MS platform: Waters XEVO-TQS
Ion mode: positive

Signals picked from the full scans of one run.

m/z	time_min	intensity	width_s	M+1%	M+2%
409.333	0.15	3.1e7	10	-	-
832.946	0.15	2.9e7	8	-	-
408.821	0.21	3.0e7	9	-	-
409.269	0.23	3.3e7	54	-	-
408.949	0.23	3.2e7	13	-	-
832.818	0.27	2.9e7	11	-	-
535.885	0.27	2.8e7	10	-	-
408.885	0.29	3.1e7	41	-	-
760.235	0.36	3.0e7	22	-	-
832.882	0.38	3.1e7	22	-	-
832.242	0.38	2.9e7	13	-	-
536.013	0.40	3.1e7	30	-	-
327.330	0.44	3.5e7	74	-	-
712.486	0.48	2.9e7	13	-	-
408.949	0.50	3.3e7	8	-	-
240.010	0.51	3.2e7	10	-	-
240.330	0.51	3.0e7	37	-	-
832.818	0.51	3.0e7	8	-	-
535.757	0.59	2.8e7	15	-	-
750.506	0.69	2.9e7	8	-	-
535.885	0.69	2.9e7	6	-	-
712.486	0.70	3.1e7	15	-	-
487.621	0.72	2.9e7	13	-	-
737.321	0.74	3.4e7	14	-	-
832.946	0.74	2.9e7	14	-	-
535.949	0.76	3.4e7	23	-	-
409.333	0.76	3.3e7	16	-	-
694.500	0.78	3.6e7	57	-	-
409.013	0.82	3.3e7	39	-	-
305.628	0.82	3.2e7	54	-	-
760.235	0.86	3.0e7	13	-	-
750.506	0.88	3.1e7	35	-	-
832.178	0.88	3.1e7	31	-	-
612.313	0.91	3.0e7	17	-	-
536.077	0.91	2.8e7	29	-	-
760.171	0.99	3.3e7	67	-	-
712.486	0.99	3.2e7	19	-	-
408.885	0.99	3.0e7	7	-	-
408.949	1.01	3.3e7	23	-	-
832.754	1.05	2.9e7	23	-	-
